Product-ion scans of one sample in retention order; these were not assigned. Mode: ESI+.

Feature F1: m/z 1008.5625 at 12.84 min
518.3131=1,
835.1322=1,
884.5660=2,
961.5454=1,
968.5739=1,
993.0108=4,
993.1509=1,
999.4328=1,
999.5811=1,
999.8645=4,
1008.5605=100

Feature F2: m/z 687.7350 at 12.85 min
235.7893=1,
515.2744=1,
614.9123=1,
638.3755=1,
652.6529=2,
667.3834=3,
667.7274=3,
668.2872=1,
672.6891=1,
678.3333=1,
678.6486=2,
678.8785=2,
681.1201=1,
687.7352=100

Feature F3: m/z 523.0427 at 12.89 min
67.0157=3,
89.0600=17,
133.0854=4,
146.0907=3,
177.1114=5,
188.1033=3,
221.1381=3,
400.7226=3,
479.0194=4,
489.7674=4,
496.5360=4,
501.0264=5,
511.2823=3,
523.0428=100

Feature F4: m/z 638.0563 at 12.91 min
87.0431=6,
133.0870=3,
161.1151=3,
265.1665=5,
485.2926=5,
613.2174=6,
614.2177=3,
624.4964=6,
625.2333=3,
626.5510=4,
627.6364=6,
628.3651=6,
634.8209=6,
638.0580=100

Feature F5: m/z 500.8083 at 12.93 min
89.0604=2,
102.0677=3,
133.0886=4,
134.0891=2,
177.1098=3,
221.1394=6,
243.1542=7,
265.1690=6,
309.1965=3,
353.2221=3,
382.9091=2,
494.2549=2,
498.0161=2,
500.8062=100

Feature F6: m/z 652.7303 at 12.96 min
133.0867=6,
199.1284=9,
221.1430=4,
244.1565=5,
265.1654=3,
287.1773=4,
375.7336=5,
497.5387=5,
648.0419=5,
650.5637=5,
650.6873=6,
650.8963=5,
651.2071=5,
652.7299=100

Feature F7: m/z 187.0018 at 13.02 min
57.0704=14,
129.0047=8,
154.9959=7,
155.0299=21,
155.1062=18,
158.9796=7,
168.9870=11,
170.0137=3,
172.9815=2,
187.0017=100

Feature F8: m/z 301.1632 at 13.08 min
57.0685=3,
126.9997=1,
180.9635=2,
197.1105=1,
204.9058=2,
229.1420=29,
232.9506=3,
243.0726=1,
250.9085=3,
250.9490=2,
251.0837=2,
256.1636=3,
273.1314=11,
301.1640=100

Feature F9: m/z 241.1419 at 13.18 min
74.9281=32,
84.9627=49,
95.0854=100,
112.9894=43,
121.1014=44,
136.0326=22,
144.9755=53,
147.8761=26,
167.0854=67,
204.9039=42,
205.1580=55,
208.9788=32,
223.0281=34,
223.1701=99

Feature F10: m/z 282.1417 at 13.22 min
165.0957=3,
190.0928=1,
207.0990=3,
218.9475=2,
231.9529=2,
236.0264=2,
237.9418=4,
238.1496=6,
250.1791=36,
250.2583=1,
264.1287=19,
265.1086=2,
282.1393=100

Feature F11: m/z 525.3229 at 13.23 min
89.0598=4,
191.0314=1,
199.0949=4,
250.1760=3,
264.1291=4,
266.1715=7,
267.1163=6,
282.1387=100,
282.2051=19,
298.1064=1,
446.8576=1,
466.0702=1,
507.3177=1,
525.3225=79

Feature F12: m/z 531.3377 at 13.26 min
144.0772=10,
244.1922=5,
288.1499=3,
460.9965=4,
475.4149=4,
485.1277=4,
497.0486=8,
498.9833=3,
511.3343=26,
512.3408=5,
513.2361=3,
523.9174=5,
524.4159=3,
531.3349=100

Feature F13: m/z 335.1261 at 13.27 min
57.0705=10,
83.0823=8,
101.0581=10,
109.1050=9,
111.0464=12,
258.9975=11,
264.1293=9,
267.1647=14,
275.0101=10,
303.1188=6,
303.1518=17,
315.1868=10,
316.9659=7,
335.1262=100

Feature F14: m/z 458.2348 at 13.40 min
71.0849=21,
105.0697=100,
118.9911=11,
138.0302=11,
146.0105=16,
172.0641=14,
199.0522=27,
217.0359=10,
264.1366=14,
325.1437=13,
338.0974=20,
392.8915=12,
413.1800=25,
413.2067=14

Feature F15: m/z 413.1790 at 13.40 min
83.0494=8,
90.9865=7,
94.0706=5,
105.0700=100,
106.0734=9,
121.0675=11,
155.0515=5,
229.1037=5,
245.0576=5,
301.1414=5,
319.0528=6,
344.9337=8,
344.9540=6,
413.1732=21

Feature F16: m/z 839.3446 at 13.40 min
79.0546=8,
193.0868=3,
213.1138=4,
270.0301=5,
332.1991=6,
377.8927=6,
409.1620=35,
410.1672=6,
435.1592=23,
452.1736=5,
453.1702=100,
454.1780=5,
494.2923=4,
605.3997=4

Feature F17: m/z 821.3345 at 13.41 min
81.0340=8,
81.0666=5,
83.0109=5,
107.0851=7,
292.9290=4,
409.1641=100,
410.1663=13,
435.1613=33,
435.2335=5,
669.7371=4,
715.3652=4,
786.1413=7,
799.5944=4,
799.7676=5

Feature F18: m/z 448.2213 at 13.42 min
105.0696=5,
281.0947=3,
292.1196=3,
386.8875=3,
387.1781=3,
412.1871=3,
413.1781=24,
415.4505=4,
416.9009=3,
430.0479=4,
431.1898=29,
439.0677=4,
439.4484=4,
448.2202=100

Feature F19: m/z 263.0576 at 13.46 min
84.9596=26,
88.0780=38,
98.0942=31,
101.0096=19,
173.0448=29,
186.9038=32,
189.9166=41,
198.8561=16,
198.9400=100,
208.9619=26,
210.9224=23,
214.2114=46,
221.1326=28,
230.9702=37

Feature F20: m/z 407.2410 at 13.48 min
93.0670=7,
233.1196=5,
234.1198=5,
263.1610=7,
292.9049=3,
299.1109=4,
307.0751=7,
331.1477=4,
339.1882=4,
353.3576=4,
375.2143=100,
389.2243=6,
391.1643=4,
407.2401=32

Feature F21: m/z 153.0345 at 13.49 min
88.9532=28,
98.9705=4,
106.9549=7,
109.0227=12,
109.1017=3,
115.0085=8,
120.9578=11,
120.9800=12,
121.0017=5,
124.9638=8,
135.0210=14,
136.9662=2,
144.0344=3,
153.0335=100

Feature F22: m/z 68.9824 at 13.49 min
67.2162=100

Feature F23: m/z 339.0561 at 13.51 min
83.0482=23,
88.9773=18,
89.0560=22,
107.0821=24,
165.0897=19,
210.9675=31,
216.9379=18,
219.1697=18,
264.9930=15,
268.9369=20,
278.2134=15,
293.3427=19,
307.1896=78,
339.0550=100

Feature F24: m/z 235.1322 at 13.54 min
91.0557=24,
100.9914=9,
170.9348=15,
171.9719=25,
172.9492=5,
188.9435=19,
189.2352=2,
191.9146=4,
202.9569=14,
203.0346=6,
216.9393=100,
216.9810=5,
217.1551=12,
235.1313=48

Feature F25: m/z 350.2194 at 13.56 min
58.0484=1,
146.1095=2,
163.1115=4,
255.1170=3,
259.1685=1,
290.1609=1,
290.8835=2,
305.1684=7,
317.9636=7,
318.1104=2,
319.0098=3,
332.1414=5,
340.0028=5,
350.2176=100

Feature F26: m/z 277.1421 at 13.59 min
74.9291=25,
84.0886=40,
85.9631=26,
108.0862=23,
133.0254=37,
149.0195=20,
166.0503=30,
199.8907=29,
226.1381=30,
226.9071=100,
227.9039=34,
233.1481=39,
244.9726=23,
258.9447=23

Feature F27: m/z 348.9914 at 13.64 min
55.0546=55,
84.9598=22,
91.0526=100,
95.0851=72,
158.9672=74,
205.1249=23,
206.9935=19,
240.8607=54,
243.0446=31,
244.9097=45,
256.2659=36,
278.9356=21,
293.1402=25,
299.1664=37

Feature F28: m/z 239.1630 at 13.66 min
135.1109=4,
163.0770=11,
164.0444=3,
183.0996=6,
195.1198=5,
206.8839=4,
206.9682=5,
206.9910=9,
207.0143=2,
207.0738=1,
221.1514=1,
230.0811=5,
237.1360=3,
239.1619=100

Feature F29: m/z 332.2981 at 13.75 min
80.9478=5,
88.0730=3,
106.0843=3,
114.0743=2,
193.0499=3,
204.8958=3,
226.9778=2,
242.2462=4,
256.2654=10,
274.2752=7,
282.2618=95,
288.1119=4,
314.2872=3,
332.2983=100

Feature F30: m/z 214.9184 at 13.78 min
98.9209=12,
111.0806=18,
140.9190=7,
168.9643=6,
182.9466=13,
182.9763=22,
183.0174=3,
196.1719=2,
197.0967=8,
199.0201=12,
214.9184=100

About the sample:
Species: Mus musculus
Acquired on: 6545 Q-TOF LC/MS
Preparation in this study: BALF extracted with chloroform-methanol-water (1:3:1); Agilent 6545 Q-TOF, Poroshell 120 SB-C18 reversed-phase column, positive ESI mode, MS1 threshold 1E4, MS2 1E3.
This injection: health: ARDS; material: bronchoalveolar lavage fluid; latitude and longitude as deposited: 40.00 N, 83.02 W; treatment: ARDS, sham treatment; extract: chloroform-methanol-water (1:3:1)
Data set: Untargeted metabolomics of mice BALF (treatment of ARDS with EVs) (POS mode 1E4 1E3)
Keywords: BALF, Mouse, ARDS, lung inflammation, Extracellular vesicles
MassIVE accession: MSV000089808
